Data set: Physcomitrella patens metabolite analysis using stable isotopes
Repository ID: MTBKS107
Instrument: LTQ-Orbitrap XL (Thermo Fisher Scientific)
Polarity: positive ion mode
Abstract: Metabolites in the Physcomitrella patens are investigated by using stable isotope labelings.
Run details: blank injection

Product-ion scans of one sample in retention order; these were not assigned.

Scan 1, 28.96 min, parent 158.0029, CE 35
107.0381 26
117.0172 100

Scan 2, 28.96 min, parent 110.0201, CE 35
89.7207 100
98.5150 16

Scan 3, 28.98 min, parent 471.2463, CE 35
177.0886 11
195.0579 3
216.0257 3
217.9973 73
219.9637 2
261.7130 3
384.2058 6
424.9944 2
428.2003 4
429.9456 100
431.1107 7
445.3786 2
446.1732 4
447.4102 29

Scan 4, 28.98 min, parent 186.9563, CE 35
97.0858 17
115.0150 28
125.0013 25
129.0020 9
143.0655 19
146.0178 100
164.0582 8

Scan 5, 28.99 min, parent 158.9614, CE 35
97.0557 100
100.9295 4
107.1020 3
114.9428 20
117.0654 10
118.0072 8
128.9704 8
137.9925 2

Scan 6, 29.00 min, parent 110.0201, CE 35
89.7179 100
98.4400 18

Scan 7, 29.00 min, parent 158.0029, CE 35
107.0634 26
117.0521 100

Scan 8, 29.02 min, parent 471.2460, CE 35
177.0605 14
195.0279 4
215.9938 3
217.9793 87
219.9633 3
233.9077 3
247.7588 2
261.8741 2
384.1471 7
415.2964 3
424.9176 4
427.9840 4
429.3464 20
430.0409 100
430.9925 7
445.3174 4
446.4978 10
447.4944 29

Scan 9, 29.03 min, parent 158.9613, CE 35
97.0366 100
101.0750 3
114.9087 20
117.0682 12
118.0154 8
128.9983 8

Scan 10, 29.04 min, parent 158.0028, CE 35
107.0375 26
117.0417 100

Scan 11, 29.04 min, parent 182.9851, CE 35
139.0331 8
141.9715 100
165.1229 2

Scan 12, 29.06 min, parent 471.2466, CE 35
176.9880 12
194.8964 3
216.0705 4
217.9484 73
220.0128 2
247.7957 3
384.1120 7
424.9982 2
428.0136 5
429.9083 100
431.1227 5
445.6619 3
447.2172 9
447.8792 14

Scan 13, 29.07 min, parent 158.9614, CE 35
97.0542 100
101.0428 3
107.0728 3
114.9323 19
117.0750 12
118.0258 9
129.0554 8

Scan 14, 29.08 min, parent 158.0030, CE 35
107.0453 26
117.0722 100

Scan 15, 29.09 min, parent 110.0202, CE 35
89.6245 100
97.8759 3
98.5219 20

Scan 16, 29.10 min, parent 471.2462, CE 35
177.0872 15
194.9591 4
216.0356 5
217.9615 95
220.0719 3
234.0140 2
247.8583 2
261.9960 2
384.1144 9
415.1992 3
425.1366 2
428.0122 6
429.4702 32
430.0960 100
431.0009 7
445.2897 4
445.9099 3

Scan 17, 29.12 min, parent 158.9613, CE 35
97.0485 100
101.0150 3
107.0578 3
114.9477 19
117.0431 9
118.0726 8
128.9625 8

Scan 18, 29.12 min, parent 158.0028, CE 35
107.0368 25
117.0206 100

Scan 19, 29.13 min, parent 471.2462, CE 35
177.0211 7
177.8730 2
217.9237 49
219.0675 23
229.0288 9
230.0849 3
235.0806 3
258.2277 2
300.8354 4
384.0844 3
385.2220 5
412.8930 2
425.2934 6
429.9189 30
431.0844 100
446.6828 10
448.2965 15
448.9489 12

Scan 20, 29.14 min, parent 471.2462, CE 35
177.0684 13
195.0060 4
215.9727 4
217.9762 89
219.9732 3
233.9035 2
384.0820 8
415.2626 2
424.8987 3
427.9911 5
429.3375 21
430.0386 100
431.0853 7
445.9467 3
447.3274 37

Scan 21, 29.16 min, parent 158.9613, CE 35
97.0301 100
101.1023 3
107.0605 2
115.0333 18
117.0171 10
118.1292 9
128.9947 8

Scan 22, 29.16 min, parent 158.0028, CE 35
107.0483 26
117.0175 100

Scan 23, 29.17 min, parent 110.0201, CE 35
89.6251 100
98.4506 23

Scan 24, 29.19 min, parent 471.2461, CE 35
176.9423 14
195.0410 3
216.0177 5
217.9788 96
220.0132 2
233.9299 2
247.9114 2
384.1980 8
415.2632 3
424.9734 3
427.9944 6
429.4674 32
430.0849 100
431.0470 7
445.3918 3

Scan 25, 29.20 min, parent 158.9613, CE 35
97.0353 100
107.1043 3
115.0445 16
117.0348 12
118.0924 8
129.0687 8

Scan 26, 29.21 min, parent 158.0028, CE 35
107.0281 26
117.0661 100

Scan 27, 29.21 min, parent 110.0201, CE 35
89.7256 100
98.4547 18

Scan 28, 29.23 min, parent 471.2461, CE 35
177.0905 12
194.8452 3
216.0177 4
217.9304 76
220.0799 2
233.8692 2
384.2118 6
415.2746 2
428.0187 5
429.8982 100
431.0542 4
445.3737 2
446.4786 9
447.5469 21

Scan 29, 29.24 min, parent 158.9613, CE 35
97.0475 100
101.0089 4
107.0669 2
115.1207 16
117.0075 10
118.0665 8
129.0177 7

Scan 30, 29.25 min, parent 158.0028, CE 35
107.0707 27
117.0753 100

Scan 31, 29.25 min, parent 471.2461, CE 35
172.9750 2
176.9648 9
178.0053 3
217.9842 43
219.0096 25
227.9939 3
229.0661 8
242.9409 6
257.1421 3
285.0947 3
385.1642 8
413.0469 4
425.1297 6
429.9442 44
431.0599 100
447.8210 20
448.8206 11
454.4196 2

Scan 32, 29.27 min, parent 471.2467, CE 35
176.9753 16
194.9195 4
215.9977 4
217.9682 100
219.0026 2
219.9561 2
384.1322 6
425.1071 3
427.8980 5
429.3521 21
429.9857 98
430.9971 12
445.6649 5
446.7602 16
447.7200 22

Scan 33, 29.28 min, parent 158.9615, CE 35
97.0357 100
101.0398 2
107.0468 3
114.9967 19
117.0121 15
118.0225 8
129.0013 7

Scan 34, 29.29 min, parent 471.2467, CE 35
176.9833 10
177.9815 4
194.9207 3
218.0056 53
218.9150 21
229.1288 6
243.0629 4
247.8791 3
385.1177 7
416.1945 2
425.2168 6
426.1689 3
429.8723 41
431.0009 100
446.7664 9
447.7020 19
448.8112 15
457.0847 3

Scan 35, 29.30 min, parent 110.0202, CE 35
89.7818 100
98.3893 18

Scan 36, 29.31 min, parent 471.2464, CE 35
176.9796 16
194.9930 4
216.1106 6
217.9723 100
220.1095 2
234.0457 2
247.8617 2
261.7999 3
275.7323 2
384.2169 8
415.2466 3
425.0503 2
427.9971 7
429.4809 35
430.0933 100
431.1656 6

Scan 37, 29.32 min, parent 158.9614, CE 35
97.0756 100
100.9758 3
114.9449 17
117.0135 9
118.0657 8
129.0614 8

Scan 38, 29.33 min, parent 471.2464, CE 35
177.0032 10
217.9368 51
219.0114 21
229.1406 7
242.9984 7
244.0165 4
384.0933 3
385.0102 7
425.1748 8
426.1833 3
429.3944 7
430.0755 65
431.0155 100
445.7022 5
446.8692 13
447.7110 16
448.4944 16
454.5176 5

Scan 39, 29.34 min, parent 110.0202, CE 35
89.6038 100
98.4087 27

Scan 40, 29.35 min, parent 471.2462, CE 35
176.9335 14
195.0133 3
216.0890 4
217.9376 95
220.0516 3
261.7951 3
384.1461 9
415.3376 2
425.1362 3
428.0401 5
429.3832 26
430.0602 100
431.0590 7
447.1769 43

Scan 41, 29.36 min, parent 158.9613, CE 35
97.0318 100
101.0612 2
107.1307 3
115.0349 19
117.1246 9
118.0345 6
129.0498 7

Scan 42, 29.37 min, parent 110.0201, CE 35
89.7501 100
98.4619 18

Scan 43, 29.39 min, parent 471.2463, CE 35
176.9603 12
194.9598 3
216.0277 3
217.9393 73
247.8868 2
384.0659 7
428.1163 4
429.9062 100
430.9900 5
446.7889 16
447.7130 16

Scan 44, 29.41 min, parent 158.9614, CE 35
97.0032 100
101.1154 3
107.0947 3
115.0924 17
117.0158 13
118.0366 8
128.9926 7
138.0695 2

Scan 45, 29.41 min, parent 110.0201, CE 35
89.7003 100
98.4378 20

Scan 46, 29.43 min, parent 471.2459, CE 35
177.0468 13
195.0209 3
216.0777 5
217.9448 89
220.0290 2
233.8562 2
247.7626 3
261.7974 2
384.0792 9
415.2610 3
425.0617 3
427.9968 6
429.2842 16
429.9697 100
431.0063 8
447.1476 40

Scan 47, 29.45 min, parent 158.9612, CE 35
97.0452 100
100.9468 3
107.0209 3
115.0446 20
117.0763 12
118.0891 8
129.0628 9
138.1399 2

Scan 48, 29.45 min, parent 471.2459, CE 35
177.0686 8
178.0294 4
217.9371 41
218.9480 26
229.0005 5
230.1709 3
233.9990 4
243.1438 2
385.0728 8
413.0284 3
426.1780 4
430.1581 27
431.1088 100
446.3062 4
447.2644 7
447.8683 5
448.5265 27
453.7140 3

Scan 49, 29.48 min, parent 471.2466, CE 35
177.0383 11
195.0462 4
216.0006 4
217.9705 73
384.0880 7
424.7815 3
428.1104 5
429.9015 100
431.0983 4
446.0295 4
446.9724 13
447.7433 15

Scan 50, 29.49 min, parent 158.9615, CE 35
97.0207 100
101.0424 3
107.0218 3
114.9767 19
117.0707 11
118.0374 9
129.0386 8

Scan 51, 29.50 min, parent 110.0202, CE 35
89.6131 100
98.3891 21

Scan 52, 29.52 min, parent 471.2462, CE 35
176.9893 12
195.0207 2
216.0982 4
218.0044 73
220.0436 2
233.8481 2
247.8280 2
384.1606 6
425.0123 2
428.1096 4
429.9388 100
430.9328 5
445.4982 3
446.2054 3
446.8566 12

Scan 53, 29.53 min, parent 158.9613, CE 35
97.0072 100
100.9850 3
107.0408 4
115.0849 17
117.0367 12
118.0764 8
128.9763 7

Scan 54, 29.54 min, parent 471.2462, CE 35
173.0594 3
176.9330 10
177.7877 3
217.9358 54
219.0328 18
219.9223 3
229.0659 8
230.0926 3
243.0979 5
385.1344 4
425.1735 3
426.2763 3
429.9695 61
430.9746 100
446.1295 5
447.3896 21
448.2442 14
448.8747 10

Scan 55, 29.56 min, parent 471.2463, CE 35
176.9746 12
194.9190 3
216.0670 5
217.9804 77
384.1166 7
424.8548 3
427.9643 5
429.9325 100
430.9562 6
445.2125 2
445.9846 3
447.3021 29

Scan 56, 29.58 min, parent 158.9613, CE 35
97.0524 100
101.0254 3
107.0692 2
114.9900 20
117.1006 10
118.0404 10
129.0075 9

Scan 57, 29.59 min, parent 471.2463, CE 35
176.9441 10
178.1322 3
194.9413 3
218.0086 40
219.0221 25
229.1272 4
230.1307 2
243.0009 5
256.0892 2
385.1910 4
425.1147 5
426.0099 3
429.8898 21
430.9760 100
447.0928 7
448.1367 20
448.9592 10
454.4842 3

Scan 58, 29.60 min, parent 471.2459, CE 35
176.9576 12
194.9414 4
216.0221 3
217.9694 79
233.9242 2
247.7549 2
384.1128 6
415.3246 2
424.9423 2
428.0092 5
429.9186 100
430.8904 3
445.7240 3
446.4098 3
447.4335 27

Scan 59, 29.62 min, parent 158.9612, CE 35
97.0421 100
101.0863 3
114.9588 20
117.0533 7
118.0347 8
128.9699 7
138.0945 2

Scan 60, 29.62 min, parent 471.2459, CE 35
173.1382 2
176.9508 9
178.0833 4
217.9762 43
218.9986 27
219.9862 3
229.2098 5
243.0048 4
261.7157 3
385.1717 3
416.3688 2
425.3376 3
426.0968 2
430.2063 31
431.0537 100
446.7509 6
447.8286 14
448.6859 10
